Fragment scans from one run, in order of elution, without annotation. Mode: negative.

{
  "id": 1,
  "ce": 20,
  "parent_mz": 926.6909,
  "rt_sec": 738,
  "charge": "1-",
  "mass_to_charge": [61.9888, 68.9961, 100.9332, 112.9851, 233.8680, 277.1846, 346.8900, 365.3398, 442.0396, 558.0016, 687.3437, 706.6550, 715.2166, 801.2033, 866.6747, 926.6909],
  "rel_int": [6, 10, 4, 100, 4, 8, 5, 8, 3, 4, 3, 4, 3, 4, 4, 7]
}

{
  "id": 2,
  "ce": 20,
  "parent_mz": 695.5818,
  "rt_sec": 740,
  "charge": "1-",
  "mass_to_charge": [59.0138, 634.6163, 635.6168, 636.6185],
  "rel_int": [29, 6, 100, 6]
}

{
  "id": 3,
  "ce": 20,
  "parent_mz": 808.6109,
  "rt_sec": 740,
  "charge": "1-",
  "mass_to_charge": [61.9888, 89.0250, 100.9302, 112.9825, 132.0735, 145.0616, 148.1372, 150.9253, 158.9753, 227.2044, 367.3647, 533.4577, 601.1734, 678.8189, 687.9363, 708.1525, 710.9109, 748.7202],
  "rel_int": [28, 14, 26, 63, 20, 27, 24, 20, 100, 21, 15, 15, 28, 18, 24, 14, 20, 21]
}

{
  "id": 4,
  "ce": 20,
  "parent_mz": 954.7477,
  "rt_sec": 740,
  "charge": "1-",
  "mass_to_charge": [112.9838, 141.0175, 239.2343, 249.8736, 255.2306, 281.2436, 319.2306, 392.7621, 677.2150, 723.6143, 760.1185, 784.9983, 817.9726, 834.6743, 894.6892, 909.9915, 942.1343, 954.7517],
  "rel_int": [6, 23, 6, 5, 10, 7, 11, 5, 4, 4, 5, 4, 4, 4, 8, 4, 4, 100]
}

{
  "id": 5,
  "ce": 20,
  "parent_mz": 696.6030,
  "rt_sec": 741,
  "mass_to_charge": [59.0145, 60.0185, 61.9888, 187.8134, 246.2287, 279.2021, 396.3859, 408.3781, 438.7718, 454.4214, 634.6228, 635.6157, 636.4478, 636.6201, 637.6239, 642.4363, 677.4932, 696.5947],
  "rel_int": [22, 5, 83, 5, 7, 4, 6, 5, 8, 4, 6, 15, 4, 100, 9, 6, 5, 5]
}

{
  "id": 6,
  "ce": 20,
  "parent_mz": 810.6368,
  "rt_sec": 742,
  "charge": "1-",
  "mass_to_charge": [68.9943, 112.9857, 117.0181, 196.0355, 234.9375, 324.2480, 337.3121, 347.0101, 363.3235, 365.3454, 366.3444, 404.4592, 538.1554, 704.9844, 750.4629, 750.7364, 758.6251, 810.6361],
  "rel_int": [3, 9, 6, 5, 3, 3, 10, 4, 11, 13, 4, 5, 4, 4, 4, 5, 3, 100]
}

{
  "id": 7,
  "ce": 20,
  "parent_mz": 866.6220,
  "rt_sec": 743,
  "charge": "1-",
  "mass_to_charge": [59.0130, 281.2428, 282.2514, 288.6988, 311.2954, 324.1663, 337.3106, 339.3272, 355.7384, 365.3443, 464.3139, 621.0147, 645.3323, 648.5952, 784.6212, 785.6247, 807.5827, 866.6224],
  "rel_int": [6, 5, 5, 4, 8, 5, 8, 5, 4, 4, 7, 8, 5, 4, 100, 18, 6, 81]
}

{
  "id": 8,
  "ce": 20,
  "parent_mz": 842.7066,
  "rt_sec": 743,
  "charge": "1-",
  "mass_to_charge": [89.0262, 101.0240, 179.0532, 312.2957, 324.2603, 390.9692, 397.1135, 509.0390, 514.2963, 595.0118, 621.8130, 635.0890, 639.7180, 678.0179, 755.5539, 824.2451, 824.3448, 842.7090],
  "rel_int": [26, 8, 20, 14, 12, 14, 13, 7, 8, 8, 9, 8, 8, 9, 7, 11, 8, 100]
}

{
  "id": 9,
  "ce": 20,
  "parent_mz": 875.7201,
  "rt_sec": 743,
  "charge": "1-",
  "mass_to_charge": [59.0130, 61.9887, 141.0136, 152.9937, 158.9739, 233.9476, 270.2453, 295.1287, 391.8463, 612.6523, 622.2913, 760.1937, 793.6371, 801.6100, 801.6829, 802.7774, 843.5518, 875.7209],
  "rel_int": [16, 26, 9, 6, 6, 7, 7, 7, 7, 9, 6, 6, 11, 8, 100, 5, 8, 32]
}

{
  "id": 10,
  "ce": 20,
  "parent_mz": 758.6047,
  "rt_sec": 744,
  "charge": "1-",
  "mass_to_charge": [61.9886, 62.9914, 132.9495, 140.0128, 170.9198, 311.2917, 316.8011, 347.0103, 388.9978, 414.9815, 430.9970, 464.2821, 471.0001, 594.9946, 600.9948, 618.3091, 676.3554, 758.6005],
  "rel_int": [24, 33, 18, 14, 19, 30, 15, 15, 30, 15, 15, 15, 18, 14, 26, 21, 14, 100]
}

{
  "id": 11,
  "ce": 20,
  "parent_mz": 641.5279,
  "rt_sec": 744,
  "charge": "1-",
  "mass_to_charge": [59.0132, 114.0300, 143.0099, 269.7780, 270.2114, 283.2692, 289.9521, 313.1624, 314.1923, 385.4229, 437.2308, 459.7631, 476.9161, 477.3867, 555.6103, 561.9445, 582.5418, 610.4282],
  "rel_int": [79, 37, 35, 28, 75, 56, 54, 28, 49, 41, 41, 42, 32, 50, 67, 56, 57, 100]
}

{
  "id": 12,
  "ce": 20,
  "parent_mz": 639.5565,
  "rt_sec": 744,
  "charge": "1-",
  "mass_to_charge": [59.0138, 130.1041, 141.0156, 294.9737, 332.9216, 339.1974, 379.1836, 434.2509, 471.1585, 485.5228, 559.4096, 567.0624, 579.5793, 615.5817, 628.2598],
  "rel_int": [100, 5, 4, 4, 3, 7, 4, 5, 4, 10, 6, 4, 3, 3, 4]
}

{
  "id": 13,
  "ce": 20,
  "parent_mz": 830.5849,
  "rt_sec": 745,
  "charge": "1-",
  "mass_to_charge": [61.9875, 68.9957, 112.9857, 113.9889, 141.0179, 265.0042, 363.2518, 458.9737, 471.0019, 528.1816, 552.9842, 612.9714, 613.1785, 702.6980, 704.9567, 742.9326, 767.8311, 782.7552],
  "rel_int": [18, 41, 100, 20, 10, 9, 6, 8, 11, 7, 8, 7, 8, 7, 8, 6, 13, 7]
}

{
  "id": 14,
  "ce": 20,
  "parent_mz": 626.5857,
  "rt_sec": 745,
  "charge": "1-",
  "mass_to_charge": [61.9861, 117.0705, 141.0178, 143.9922, 159.8254, 223.0188, 267.2661, 270.1496, 331.7623, 341.1961, 364.3562, 429.2890, 468.9210, 501.2684, 544.9968, 566.5661, 622.5591, 626.5887],
  "rel_int": [3, 3, 2, 3, 3, 3, 2, 3, 2, 3, 4, 3, 2, 3, 2, 4, 2, 100]
}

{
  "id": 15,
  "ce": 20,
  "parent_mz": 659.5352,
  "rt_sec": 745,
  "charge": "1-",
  "mass_to_charge": [87.1129, 134.9363, 141.0180, 195.0054, 305.2181, 315.6641, 347.0072, 359.3138, 380.9179, 413.0162, 413.9291, 425.0098, 441.1927, 556.7413, 577.3293, 605.6980, 607.0757, 630.6805],
  "rel_int": [32, 38, 87, 42, 38, 61, 45, 70, 68, 53, 52, 100, 64, 55, 35, 35, 70, 73]
}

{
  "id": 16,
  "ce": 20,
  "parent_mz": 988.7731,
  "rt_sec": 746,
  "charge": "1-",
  "mass_to_charge": [61.9894, 100.9339, 178.0477, 267.2660, 303.2328, 305.2494, 313.9500, 413.2701, 425.3999, 463.9451, 480.6805, 540.4000, 657.0823, 661.0901, 693.9648, 742.7241, 744.3254, 988.7751],
  "rel_int": [16, 5, 7, 3, 16, 4, 3, 3, 8, 3, 3, 3, 3, 3, 4, 3, 5, 100]
}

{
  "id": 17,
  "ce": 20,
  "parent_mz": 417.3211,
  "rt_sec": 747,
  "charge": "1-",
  "mass_to_charge": [46.0211, 59.0135, 98.0014, 111.0807, 116.9723, 123.9786, 193.1658, 212.9675, 252.9427, 283.2654, 378.4059],
  "rel_int": [8, 100, 6, 5, 32, 7, 3, 5, 12, 6, 4]
}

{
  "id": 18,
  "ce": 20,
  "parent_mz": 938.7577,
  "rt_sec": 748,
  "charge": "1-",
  "mass_to_charge": [59.0132, 87.9186, 153.0153, 323.0290, 399.1632, 473.9748, 512.2120, 567.0295, 581.9576, 594.9873, 671.7006, 676.1669, 731.0093, 758.9977, 773.0294, 813.0309, 895.0104, 938.7559],
  "rel_int": [7, 6, 6, 6, 5, 7, 8, 5, 11, 7, 8, 4, 4, 5, 6, 5, 9, 100]
}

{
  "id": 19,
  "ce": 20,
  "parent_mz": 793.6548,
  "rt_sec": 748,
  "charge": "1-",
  "mass_to_charge": [69.0347, 80.9167, 83.0479, 104.9951, 130.9422, 141.0149, 239.0512, 332.0344, 347.0103, 443.2898, 444.9595, 527.3911, 547.4737, 601.2247, 623.0098, 674.7024, 680.2151, 793.6566],
  "rel_int": [40, 15, 48, 13, 32, 22, 17, 17, 18, 14, 17, 27, 15, 19, 20, 15, 13, 100]
}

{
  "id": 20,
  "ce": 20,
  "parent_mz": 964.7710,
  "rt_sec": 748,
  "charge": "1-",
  "mass_to_charge": [87.9951, 255.2357, 269.1328, 281.2491, 282.2581, 431.1163, 545.9218, 566.5740, 581.1835, 743.3966, 792.3361, 800.9932, 815.1954, 870.6023, 928.3535, 951.9645, 960.9918, 964.7721],
  "rel_int": [2, 3, 2, 8, 3, 3, 2, 2, 3, 2, 3, 4, 2, 4, 5, 4, 2, 100]
}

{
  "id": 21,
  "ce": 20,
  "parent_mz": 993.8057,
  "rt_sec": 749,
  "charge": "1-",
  "mass_to_charge": [141.0148, 193.7748, 277.1851, 309.2801, 310.2840, 428.0508, 496.1064, 529.8137, 579.5796, 583.9607, 628.3039, 653.1134, 731.4593, 805.9824, 933.7199, 940.3704, 964.3989, 993.8047],
  "rel_int": [12, 4, 17, 7, 10, 6, 7, 4, 9, 7, 5, 5, 8, 4, 4, 7, 6, 100]
}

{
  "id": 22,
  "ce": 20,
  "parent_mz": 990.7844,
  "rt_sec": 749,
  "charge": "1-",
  "mass_to_charge": [56.9833, 116.9731, 141.0167, 255.2291, 275.1459, 281.2470, 282.2521, 317.3098, 325.1875, 347.0102, 483.8487, 689.0350, 734.5848, 813.0599, 826.2519, 909.0155, 930.0692, 990.7850],
  "rel_int": [4, 7, 6, 6, 5, 11, 9, 8, 4, 5, 4, 5, 4, 6, 3, 5, 4, 100]
}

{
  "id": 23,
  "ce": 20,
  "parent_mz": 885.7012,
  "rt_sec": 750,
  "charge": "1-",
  "mass_to_charge": [61.9887, 76.9228, 161.0444, 205.1248, 337.0811, 365.3416, 366.3427, 462.5015, 465.4658, 474.9449, 477.3421, 478.3443, 503.3631, 622.8015, 781.3117, 811.6632, 825.6832, 826.6842],
  "rel_int": [15, 7, 10, 6, 6, 100, 8, 8, 7, 7, 23, 9, 7, 7, 8, 11, 34, 8]
}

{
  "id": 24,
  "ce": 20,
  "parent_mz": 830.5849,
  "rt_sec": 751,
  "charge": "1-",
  "mass_to_charge": [68.9945, 112.9856, 281.8454, 283.2631, 366.7282, 416.3696, 454.9993, 484.0335, 487.9831, 503.1462, 539.3244, 549.1564, 552.9999, 584.9517, 705.0204, 770.2021, 820.6673, 830.5868],
  "rel_int": [34, 100, 5, 7, 4, 13, 6, 7, 6, 4, 5, 6, 5, 4, 4, 4, 4, 11]
}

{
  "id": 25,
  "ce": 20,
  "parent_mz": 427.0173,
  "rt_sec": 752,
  "mass_to_charge": [59.0134, 83.0489, 85.0666, 98.0598, 115.9564, 125.0983, 141.0161, 142.0182, 195.8456, 263.0113, 305.0004, 367.3275, 392.3694],
  "rel_int": [12, 9, 6, 7, 4, 5, 100, 7, 3, 7, 8, 7, 3]
}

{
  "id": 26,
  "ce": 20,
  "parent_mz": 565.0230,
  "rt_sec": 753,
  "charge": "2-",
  "mass_to_charge": [59.0154, 141.0144, 156.2473, 157.0477, 183.0036, 221.0396, 225.2854, 277.0225, 319.0156, 342.9968, 347.0101, 401.0076, 520.9308, 675.5056, 714.3333, 860.2679, 866.8532, 877.5876],
  "rel_int": [23, 57, 16, 25, 44, 20, 14, 20, 100, 25, 30, 21, 13, 19, 13, 23, 14, 12]
}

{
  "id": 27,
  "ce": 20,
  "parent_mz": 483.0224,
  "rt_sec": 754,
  "mass_to_charge": [59.0154, 61.9888, 83.0505, 116.9702, 141.0163, 155.0105, 159.0660, 183.0033, 213.1871, 240.9676, 241.2165, 275.9168, 319.0192, 381.2979, 409.4360, 422.3038, 423.3047, 423.4195],
  "rel_int": [22, 100, 11, 14, 71, 13, 10, 60, 12, 9, 11, 17, 10, 10, 9, 21, 20, 8]
}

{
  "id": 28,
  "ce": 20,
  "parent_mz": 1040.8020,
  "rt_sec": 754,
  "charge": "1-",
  "mass_to_charge": [100.9305, 141.0144, 255.2247, 292.9777, 325.9082, 327.2269, 403.2578, 487.2697, 511.4886, 593.2166, 660.0073, 774.1600, 827.5215, 851.9529, 876.9708, 909.2148, 952.2968, 1040.8041],
  "rel_int": [11, 16, 5, 7, 4, 4, 4, 3, 4, 4, 4, 4, 5, 6, 5, 6, 4, 100]
}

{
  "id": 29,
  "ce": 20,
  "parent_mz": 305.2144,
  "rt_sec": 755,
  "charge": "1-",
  "mass_to_charge": [59.0135, 79.9570, 92.9497, 141.0168, 305.2142],
  "rel_int": [100, 12, 3, 30, 46]
}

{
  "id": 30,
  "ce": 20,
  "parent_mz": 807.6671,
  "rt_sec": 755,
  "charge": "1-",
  "mass_to_charge": [59.0131, 83.0502, 127.0370, 141.0145, 171.0656, 255.2301, 258.1140, 291.1961, 443.0703, 457.3150, 542.0715, 544.9600, 561.4820, 583.4634, 623.8917, 726.2336, 744.1260, 807.6714],
  "rel_int": [26, 45, 22, 40, 19, 15, 14, 18, 17, 34, 13, 16, 16, 18, 12, 24, 19, 100]
}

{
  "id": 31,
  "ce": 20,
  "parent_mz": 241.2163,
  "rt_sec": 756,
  "mass_to_charge": [41.9993, 59.0150, 61.9888, 100.9333, 101.9324, 111.0811, 121.9291, 127.9488, 149.1540, 154.1737, 160.9188, 166.1064, 170.0211, 191.1762, 195.1407, 197.1902, 225.1500, 241.2153],
  "rel_int": [35, 100, 35, 7, 40, 18, 38, 13, 8, 26, 29, 11, 21, 12, 17, 27, 8, 71]
}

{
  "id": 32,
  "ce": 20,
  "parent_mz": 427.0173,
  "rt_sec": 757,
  "mass_to_charge": [59.0131, 61.9865, 63.0245, 83.0500, 83.8936, 123.0557, 141.0166, 178.8623, 180.8663, 181.0101, 181.9046, 245.0033, 283.2645, 342.1852, 347.8458, 382.0648, 405.0112, 414.1324],
  "rel_int": [8, 14, 6, 6, 7, 5, 100, 5, 7, 17, 7, 5, 5, 11, 12, 7, 6, 5]
}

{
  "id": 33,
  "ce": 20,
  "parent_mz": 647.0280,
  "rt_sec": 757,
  "mass_to_charge": [59.0131, 61.9895, 222.9965, 265.0045, 296.1673, 319.0135, 347.0101, 357.1035, 361.6752, 401.0184, 401.2295, 441.0343, 443.0044, 450.9903, 482.9681, 483.0520, 486.8170, 545.5482],
  "rel_int": [57, 27, 18, 67, 18, 100, 29, 30, 22, 37, 36, 25, 26, 31, 18, 20, 20, 18]
}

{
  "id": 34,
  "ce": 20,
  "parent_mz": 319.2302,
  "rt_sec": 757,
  "mass_to_charge": [59.0136, 79.9536, 80.9635, 101.0009, 113.0202, 141.0148, 152.9464, 154.1089, 155.0118, 163.9457, 179.9630, 237.1133, 253.2471, 257.1880, 299.3404, 301.1227, 311.2527, 319.2314],
  "rel_int": [58, 14, 10, 23, 23, 16, 9, 15, 8, 23, 23, 9, 18, 19, 10, 7, 9, 100]
}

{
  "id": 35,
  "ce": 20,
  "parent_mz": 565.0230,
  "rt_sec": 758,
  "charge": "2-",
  "mass_to_charge": [98.2560, 118.8932, 119.3638, 141.0152, 142.0560, 183.0053, 194.9859, 199.1292, 209.9818, 266.0233, 301.0504, 319.0160, 319.0500, 319.6276, 357.3264, 401.1898, 1094.2059, 1124.2490],
  "rel_int": [21, 15, 21, 94, 14, 47, 25, 27, 25, 14, 14, 100, 40, 13, 18, 16, 13, 21]
}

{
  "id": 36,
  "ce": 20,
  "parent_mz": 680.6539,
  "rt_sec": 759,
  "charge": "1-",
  "mass_to_charge": [59.0150, 68.0651, 141.1584, 273.1517, 336.9795, 337.2342, 352.9590, 360.6978, 366.1231, 378.6897, 386.9985, 431.9785, 510.4124, 564.3679, 620.6223, 632.8140, 663.7806, 680.6555],
  "rel_int": [100, 7, 25, 19, 43, 12, 14, 6, 14, 9, 14, 20, 7, 20, 27, 15, 6, 39]
}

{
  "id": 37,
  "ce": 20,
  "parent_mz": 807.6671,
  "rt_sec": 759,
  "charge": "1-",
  "mass_to_charge": [59.0123, 83.0502, 89.0249, 112.9882, 130.9457, 139.0360, 155.0725, 292.0268, 378.6830, 417.0826, 457.3141, 523.8301, 534.0753, 541.7563, 551.6528, 653.4886, 717.7930, 807.6700],
  "rel_int": [28, 37, 26, 41, 24, 15, 16, 22, 16, 26, 20, 15, 26, 33, 21, 18, 21, 100]
}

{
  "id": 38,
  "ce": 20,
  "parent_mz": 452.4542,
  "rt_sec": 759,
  "mass_to_charge": [83.0511, 97.0646, 117.0556, 141.0142, 153.0582, 161.0181, 167.0527, 215.9494, 235.0200, 277.0573, 283.7934, 292.9724, 312.1731, 393.3146, 400.7985, 410.2684, 427.0621, 452.4550],
  "rel_int": [20, 5, 8, 7, 1, 6, 6, 3, 6, 4, 3, 2, 3, 3, 1, 7, 7, 100]
}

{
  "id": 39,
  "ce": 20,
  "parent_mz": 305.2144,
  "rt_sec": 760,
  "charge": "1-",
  "mass_to_charge": [59.0139, 79.9571, 141.0164, 305.2143],
  "rel_int": [100, 8, 39, 40]
}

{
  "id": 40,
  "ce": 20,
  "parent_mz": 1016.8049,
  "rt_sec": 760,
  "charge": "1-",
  "mass_to_charge": [113.8927, 141.0143, 146.0175, 251.8097, 284.1356, 303.2315, 463.5564, 481.7323, 499.5585, 590.1741, 707.5058, 774.6538, 792.5912, 840.1104, 852.1639, 884.9962, 931.0560, 1016.8027],
  "rel_int": [6, 7, 4, 6, 7, 11, 8, 7, 6, 4, 5, 5, 6, 5, 5, 5, 6, 100]
}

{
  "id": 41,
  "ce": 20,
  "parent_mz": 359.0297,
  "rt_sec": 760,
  "mass_to_charge": [59.0132, 83.0120, 86.9164, 113.0209, 120.1436, 141.0156, 168.1008, 168.8328, 213.0402, 227.7813, 232.0384, 232.9339, 239.1051, 277.1810, 278.1866, 302.9893, 324.8367, 345.1100],
  "rel_int": [19, 17, 9, 26, 4, 100, 7, 9, 7, 4, 17, 11, 9, 32, 11, 5, 9, 9]
}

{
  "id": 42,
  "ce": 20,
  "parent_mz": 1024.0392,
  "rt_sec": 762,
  "mass_to_charge": [102.9743, 230.9755, 245.9149, 255.2323, 259.7805, 345.7292, 357.9318, 469.9449, 565.9622, 603.9554, 615.6765, 693.9738, 696.9525, 759.1321, 827.9888, 942.2649, 996.9138, 1006.2068],
  "rel_int": [100, 17, 31, 19, 22, 21, 25, 62, 18, 67, 20, 90, 17, 38, 30, 17, 18, 27]
}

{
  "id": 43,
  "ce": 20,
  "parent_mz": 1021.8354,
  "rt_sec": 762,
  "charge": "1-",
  "mass_to_charge": [100.9506, 112.9829, 116.9727, 118.9694, 213.0840, 258.7732, 321.0211, 337.3110, 358.1349, 675.6775, 676.9429, 741.3607, 774.9636, 917.5164, 939.2449, 969.8237, 983.2020, 1021.8371],
  "rel_int": [8, 14, 5, 5, 7, 6, 5, 5, 6, 5, 5, 5, 5, 5, 4, 5, 5, 100]
}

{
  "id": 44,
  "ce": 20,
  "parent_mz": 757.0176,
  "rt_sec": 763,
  "mass_to_charge": [61.9885, 78.9192, 94.9229, 141.0176, 249.9724, 297.2520, 347.0096, 349.3382, 428.9577, 428.9913, 509.1496, 511.0056, 519.4252, 551.0082, 593.0165, 594.0209, 621.9781, 696.6600],
  "rel_int": [58, 28, 12, 12, 12, 12, 100, 12, 12, 33, 15, 59, 16, 17, 13, 17, 14, 24]
}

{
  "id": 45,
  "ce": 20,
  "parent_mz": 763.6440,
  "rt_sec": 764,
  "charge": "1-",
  "mass_to_charge": [59.0135, 61.9884, 116.9754, 141.0136, 365.8710, 398.3394, 476.3848, 495.0191, 543.2144, 555.9213, 566.9635, 648.9397, 697.2859, 707.5974],
  "rel_int": [100, 6, 4, 4, 5, 3, 3, 7, 5, 4, 5, 3, 3, 3]
}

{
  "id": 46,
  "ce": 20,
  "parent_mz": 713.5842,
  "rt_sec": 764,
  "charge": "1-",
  "mass_to_charge": [59.0133, 60.0167, 61.9888, 126.0535, 156.9300, 251.1876, 266.0742, 281.2432, 334.9852, 366.9147, 449.9582, 454.7255, 503.2501, 541.0529, 559.4829, 615.5984, 623.4830, 686.7152],
  "rel_int": [100, 21, 63, 17, 27, 16, 15, 20, 26, 16, 21, 17, 27, 18, 21, 17, 20, 22]
}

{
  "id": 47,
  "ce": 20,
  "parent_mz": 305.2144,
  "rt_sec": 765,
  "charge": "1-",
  "mass_to_charge": [59.0138, 63.9632, 79.9570, 101.0031, 141.0160, 182.0100, 305.2139],
  "rel_int": [100, 4, 5, 5, 46, 3, 59]
}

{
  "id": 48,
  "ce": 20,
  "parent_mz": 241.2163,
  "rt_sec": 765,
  "mass_to_charge": [49.9879, 59.0147, 76.9575, 85.0290, 100.9299, 113.0968, 120.0396, 160.1416, 214.1201, 241.2175],
  "rel_int": [40, 43, 38, 59, 23, 39, 42, 18, 39, 100]
}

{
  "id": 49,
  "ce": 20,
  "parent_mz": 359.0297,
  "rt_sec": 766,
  "mass_to_charge": [41.9139, 59.0131, 83.0114, 99.0049, 113.0229, 141.0165, 192.0323, 211.2265, 266.1763, 277.0804, 277.1832, 296.2283, 304.8485, 305.7292],
  "rel_int": [4, 6, 5, 5, 4, 100, 3, 4, 4, 6, 20, 4, 6, 5]
}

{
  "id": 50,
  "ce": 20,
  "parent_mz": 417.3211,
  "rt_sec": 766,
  "mass_to_charge": [57.8972, 59.0139, 88.9771, 113.0205, 116.9727, 126.9524, 141.0137, 158.9646, 198.9725, 209.1559, 220.9545, 223.9580, 277.1849, 283.2632, 312.1915, 349.0786, 382.3026, 398.1381],
  "rel_int": [9, 100, 3, 8, 11, 5, 6, 4, 7, 3, 4, 4, 4, 5, 5, 5, 9, 4]
}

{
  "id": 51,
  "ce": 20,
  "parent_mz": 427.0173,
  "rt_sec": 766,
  "mass_to_charge": [59.0144, 116.9729, 135.0897, 141.0159, 142.0224, 180.9780, 223.0119, 228.2006, 243.1899, 255.2338, 262.9095, 263.0111, 264.0771, 305.8143, 325.1805, 328.9976, 401.1152, 402.4208],
  "rel_int": [10, 14, 6, 100, 11, 14, 7, 7, 8, 7, 11, 11, 6, 6, 16, 18, 10, 8]
}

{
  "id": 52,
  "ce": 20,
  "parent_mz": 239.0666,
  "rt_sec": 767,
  "mass_to_charge": [74.9901, 98.9289, 113.0597, 168.1485, 177.0381, 179.0505, 195.1362, 203.0248, 207.0509, 208.0573, 223.0272, 224.0413, 231.2711, 239.0659],
  "rel_int": [13, 14, 16, 7, 15, 11, 10, 7, 7, 10, 27, 41, 7, 100]
}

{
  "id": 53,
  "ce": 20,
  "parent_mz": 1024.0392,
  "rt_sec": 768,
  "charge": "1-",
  "mass_to_charge": [102.9752, 116.9727, 124.1491, 130.9429, 141.0175, 204.0064, 347.3637, 357.9275, 469.9428, 500.8882, 603.9564, 693.9736, 706.0912, 773.0189, 789.9612, 789.9897, 802.9849, 827.9807],
  "rel_int": [100, 28, 22, 21, 22, 24, 25, 28, 57, 28, 41, 43, 23, 20, 31, 26, 22, 37]
}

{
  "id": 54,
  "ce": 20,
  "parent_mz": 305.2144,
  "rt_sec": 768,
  "mass_to_charge": [59.0137, 79.9569, 83.0123, 101.0004, 141.0168, 141.0513, 305.2139],
  "rel_int": [100, 11, 4, 4, 36, 4, 43]
}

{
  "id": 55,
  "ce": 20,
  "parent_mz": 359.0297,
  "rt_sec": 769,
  "mass_to_charge": [59.0135, 76.0077, 113.0191, 122.1092, 141.0169, 142.0182, 146.9384, 205.9568, 273.2109, 275.7255, 277.1839, 299.1611],
  "rel_int": [28, 3, 4, 6, 100, 9, 3, 4, 3, 4, 34, 9]
}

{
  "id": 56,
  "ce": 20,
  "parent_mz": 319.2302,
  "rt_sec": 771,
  "mass_to_charge": [44.9012, 59.0133, 61.0187, 79.9566, 86.0141, 93.9436, 100.9997, 113.0210, 141.0153, 181.1585, 197.0518, 260.8882, 293.7937, 319.2297],
  "rel_int": [7, 9, 5, 18, 3, 2, 18, 6, 12, 5, 3, 3, 4, 100]
}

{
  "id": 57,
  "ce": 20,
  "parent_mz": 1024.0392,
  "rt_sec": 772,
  "mass_to_charge": [102.9750, 112.9859, 258.3039, 263.8570, 340.2018, 357.9301, 469.9381, 508.4410, 526.5910, 546.3522, 560.0059, 581.9540, 603.9547, 617.4193, 693.9736, 827.9908, 926.7446, 942.2646],
  "rel_int": [60, 30, 11, 11, 19, 54, 35, 15, 12, 11, 18, 34, 100, 14, 36, 16, 13, 15]
}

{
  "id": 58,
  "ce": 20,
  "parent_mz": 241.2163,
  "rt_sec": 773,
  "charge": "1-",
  "mass_to_charge": [59.0133, 129.9753, 135.0782, 141.0674, 156.9388, 209.0503, 213.0892, 217.0739, 227.0577, 241.2164],
  "rel_int": [100, 6, 8, 22, 21, 16, 6, 29, 18, 66]
}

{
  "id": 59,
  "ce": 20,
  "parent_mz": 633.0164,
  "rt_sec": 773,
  "mass_to_charge": [116.9690, 141.0150, 183.0019, 294.1387, 304.9400, 305.0012, 305.0238, 324.1666, 345.0197, 347.0088, 347.0493, 373.2015, 386.9778, 387.0154, 411.3300, 438.4596, 468.9453, 468.9962],
  "rel_int": [20, 100, 44, 19, 26, 28, 44, 25, 21, 47, 25, 18, 18, 29, 23, 21, 29, 18]
}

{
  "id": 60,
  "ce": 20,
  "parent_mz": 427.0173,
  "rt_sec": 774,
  "mass_to_charge": [45.0672, 59.0136, 81.0325, 110.9855, 141.0155, 147.0059, 148.9461, 168.8270, 181.0118, 205.1199, 266.1499, 285.8131, 323.3100, 326.1655, 335.9195, 346.9696, 352.7367, 376.3333],
  "rel_int": [12, 29, 6, 6, 100, 8, 8, 6, 7, 7, 16, 8, 10, 6, 11, 10, 6, 7]
}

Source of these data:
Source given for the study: Mesocricetus auratus
Instrument: Agilent 6545 QTOF
Study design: Untargeted lipidomics of Syrian hamster brain across hibernation stages: torpor, arousal and euthermic control. The study uses iterative MS/MS to annotate brain lipids and re-identify a methylated lysophosphatidic acid that increases in torpor.
Preparation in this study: Right brain hemisphere snap-frozen, lipids extracted at CEMBIO; reversed-phase UHPLC (Poroshell 120 EC-C18) with Agilent 6545 QTOF-MS, positive and negative ESI, iterative MS/MS.
Sample: chromatography: Reversed phase; Agilent InfinityLab Poroshell 120 EC-C18 (100 x 3mm,2.7um); material: Brain
Study: Advanced Lipidomics Using UHPLC-ESI-QTOF-MS/MS Reveals Novel Lipids in Hibernating Syrian Hamsters
Accession: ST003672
